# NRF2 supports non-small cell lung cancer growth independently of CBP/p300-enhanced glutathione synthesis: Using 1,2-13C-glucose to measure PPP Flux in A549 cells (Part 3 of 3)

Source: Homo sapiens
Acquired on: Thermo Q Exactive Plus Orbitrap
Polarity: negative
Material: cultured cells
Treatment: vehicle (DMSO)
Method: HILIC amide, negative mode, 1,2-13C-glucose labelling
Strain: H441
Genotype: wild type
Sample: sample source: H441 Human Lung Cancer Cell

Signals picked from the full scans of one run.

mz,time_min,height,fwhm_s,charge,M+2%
144.066,3.42,1.2e6,3,-,-
147.044,3.42,5.2e5,4,-,-
278.092,3.43,5.2e5,3,-,-
187.048,3.44,3.9e5,1,-,-
198.074,3.44,1.4e6,3,-,-
125.899,3.44,1.2e6,2,-,-
196.072,3.44,4.0e5,2,-,-
160.841,3.44,4.5e5,3,-,-
337.906,3.44,4.5e5,8,-,-
162.838,3.44,3.4e5,5,-,-
324.993,3.45,5.5e5,7,-,-
101.023,3.45,5.4e5,6,-,-
244.108,3.45,3.9e5,4,-,-
146.982,3.46,3.0e6,9,1,-
215.032,3.46,2.4e6,6,-,-
217.039,3.46,9.4e5,6,-,-
242.101,3.46,8.2e5,3,-,-
173.081,3.46,7.8e5,2,-,-
243.968,3.46,6.5e5,7,-,-
137.035,3.46,4.7e5,2,-,-
134.046,3.46,3.7e6,2,-,-
256.059,3.46,1.5e6,6,1,-
217.029,3.46,8.7e5,6,-,-
258.066,3.46,4.9e5,7,-,-
316.135,3.46,3.6e5,4,-,-
314.128,3.47,1.5e6,5,-,-
315.059,3.47,1.0e6,5,-,-
197.807,3.47,4.9e5,4,-,-
313.052,3.47,4.8e5,5,-,-
87.019,3.47,4.5e5,3,-,-
220.082,3.47,3.8e5,6,-,-
87.008,3.47,1.3e6,12,-,-
317.065,3.47,5.6e5,5,-,-
327.000,3.47,4.8e5,4,-,-
385.053,3.47,3.8e5,3,-,-
310.115,3.48,4.6e6,4,1,-
312.121,3.48,4.3e6,4,1,-
159.018,3.48,3.5e6,5,-,-
383.046,3.48,4.9e5,4,-,-
73.019,3.48,3.7e5,5,-,-
206.054,3.48,6.3e5,5,-,-
83.024,3.48,4.6e5,4,-,-
315.131,3.48,3.3e5,4,-,-
339.020,3.48,3.1e5,3,-,-
181.062,3.49,1.1e6,5,-,-
125.899,3.49,9.4e5,3,-,-
119.034,3.49,7.7e5,7,-,-
161.045,3.49,4.0e5,5,-,-
143.034,3.49,3.4e5,4,-,-
179.055,3.49,2.9e6,5,1,-
71.013,3.49,8.4e5,7,-,-
174.955,3.49,3.6e5,4,-,-
337.013,3.49,3.4e5,3,-,-
248.986,3.49,3.3e5,10,-,-
159.018,3.50,4.0e6,2,1,-
202.041,3.50,2.7e6,7,-,-
158.014,3.50,5.1e5,5,-,-
381.039,3.50,3.9e5,3,-,-
91.057,3.50,1.6e6,1,-,-
130.050,3.51,1.6e6,3,1,25
177.956,3.51,3.2e5,5,-,-
111.019,3.51,2.0e6,8,-,-
219.018,3.52,5.1e6,2,1,8
217.012,3.52,4.6e6,1,1,7
221.025,3.52,1.6e6,1,-,-
145.050,3.52,6.8e5,2,-,-
127.000,3.52,2.1e6,6,-,-
162.956,3.52,4.6e5,2,-,-
130.963,3.53,1.3e6,2,-,-
189.007,3.53,3.2e5,3,-,-
210.962,3.53,3.0e5,7,-,-
364.870,3.54,1.6e6,5,1,25
340.909,3.54,1.3e6,3,1,18
196.946,3.54,1.1e6,6,-,-
424.870,3.54,9.2e5,3,1,-
448.832,3.54,8.6e5,5,-,-
342.916,3.54,8.1e5,4,-,-
187.001,3.54,5.4e5,3,-,-
508.832,3.54,5.3e5,3,-,-
546.809,3.54,5.2e5,5,-,-
256.947,3.54,4.4e5,4,-,-
354.924,3.54,3.7e5,3,-,-
510.838,3.54,3.2e5,2,-,-
118.930,3.54,4.3e6,2,-,-
280.908,3.54,2.3e6,6,-,-
378.886,3.54,8.7e5,5,-,-
370.815,3.54,7.1e5,3,-,-
532.793,3.54,6.6e5,5,-,-
426.878,3.54,5.5e5,3,-,-
538.738,3.54,3.5e5,3,-,-
492.837,3.55,1.5e6,3,1,38
286.854,3.55,1.3e6,3,-,-
730.706,3.55,7.2e5,3,-,-
156.990,3.55,6.7e5,4,-,-
288.851,3.55,5.8e5,3,-,-
462.847,3.55,5.7e5,5,-,-
372.813,3.55,5.3e5,3,-,-
300.879,3.55,5.0e5,3,-,-
616.755,3.55,3.9e5,5,-,-
562.782,3.55,4.5e6,2,1,40
632.728,3.55,3.1e6,2,1,47
646.744,3.55,2.1e6,3,1,46
408.875,3.55,1.8e6,3,1,28
576.798,3.55,1.4e6,2,-,-
324.914,3.55,1.3e6,3,-,-
120.927,3.55,1.2e6,4,-,-
716.690,3.55,1.1e6,3,1,62
578.796,3.55,6.9e5,2,-,-
660.760,3.55,6.8e5,2,-,-
732.704,3.55,6.0e5,2,-,-
384.840,3.55,5.3e5,3,-,-
662.759,3.55,4.4e5,2,-,-
800.651,3.55,4.3e5,2,-,-
636.724,3.55,4.2e5,3,-,-
454.777,3.55,4.0e5,3,-,-
566.779,3.55,4.0e5,2,-,-
228.934,3.55,3.9e5,3,-,-
814.667,3.55,3.7e5,2,-,-
60.975,3.55,3.6e5,2,-,-
456.774,3.55,3.5e5,3,-,-
438.886,3.55,3.5e5,4,-,-
744.721,3.55,3.4e5,2,-,-
326.912,3.55,3.1e5,2,-,-
226.936,3.56,2.5e6,3,-,-
552.764,3.56,4.7e5,3,-,-
468.803,3.56,4.4e5,3,-,-
534.791,3.56,3.6e5,4,-,-
214.048,3.57,2.2e6,6,1,10
294.924,3.57,7.1e5,6,-,-
381.972,3.57,3.2e5,3,-,-
630.770,3.58,3.3e5,4,-,-
282.906,3.58,3.5e5,6,-,-
132.011,3.59,4.6e5,4,-,-
92.033,3.60,1.4e6,5,-,-
187.041,3.61,4.7e5,2,-,-
189.048,3.61,4.6e5,3,-,-
114.935,3.61,1.0e6,3,-,-
111.019,3.61,1.9e6,4,-,-
130.930,3.61,1.2e6,5,-,-
198.074,3.62,5.2e5,3,-,-
132.928,3.62,5.1e5,6,-,-
89.940,3.62,3.7e5,4,-,-
302.065,3.63,1.0e6,2,1,8
286.091,3.63,4.2e5,2,-,-
119.034,3.65,6.5e5,3,-,-
371.048,3.65,5.3e5,2,1,11
289.102,3.65,2.7e6,2,1,5
92.033,3.65,1.3e6,7,-,-
135.067,3.65,7.9e5,1,-,-
333.092,3.65,4.9e5,2,1,-
131.053,3.65,3.0e5,1,-,-
71.013,3.66,1.4e6,3,-,-
125.023,3.66,5.0e5,11,-,-
263.097,3.66,3.5e5,3,1,-
88.039,3.66,2.6e6,1,1,18
111.019,3.66,2.2e6,2,1,-
157.011,3.66,1.3e6,8,1,-
159.018,3.66,8.6e5,7,-,-
131.034,3.66,5.1e5,3,-,-
214.012,3.66,3.1e5,2,-,-
135.067,3.67,1.5e6,2,-,-
198.038,3.67,6.1e5,2,-,-
242.065,3.67,3.5e5,3,-,-
101.023,3.67,9.7e5,3,-,-
134.063,3.67,4.8e5,2,-,-
310.115,3.68,1.3e6,3,1,-
312.121,3.68,9.5e5,2,1,29
189.040,3.68,8.0e5,2,1,-
229.135,3.68,5.0e5,2,1,85
389.058,3.68,3.0e5,2,-,-
307.112,3.68,3.7e6,2,1,-
225.061,3.69,1.0e6,7,1,26
73.019,3.69,5.3e5,6,-,-
203.044,3.69,4.1e5,5,-,-
201.037,3.69,3.7e5,5,-,-
269.088,3.69,4.9e6,5,1,-
271.095,3.69,4.9e6,6,1,25
163.051,3.69,5.4e5,6,-,-
393.043,3.69,3.4e5,4,-,-
150.022,3.69,3.2e5,2,-,-
115.030,3.70,7.5e5,6,-,-
87.008,3.70,5.4e5,14,-,-
217.029,3.70,5.2e5,6,-,-
310.151,3.70,3.2e5,4,-,-
181.062,3.70,2.7e6,6,1,4
71.013,3.70,2.2e6,3,1,-
212.979,3.70,2.0e6,15,-,-
161.045,3.70,1.3e6,7,-,-
309.113,3.70,1.0e6,2,-,-
143.034,3.70,9.5e5,6,-,-
228.049,3.70,6.4e5,2,1,-
340.125,3.70,5.1e5,2,-,-
342.132,3.70,3.1e5,2,-,-
113.023,3.70,2.1e6,6,1,-
65.013,3.70,9.8e5,2,-,-
217.039,3.70,6.3e5,5,-,-
145.041,3.70,4.3e5,6,-,-
114.935,3.71,1.9e6,2,-,-
215.032,3.71,1.7e6,5,-,-
148.043,3.71,3.5e6,2,-,-
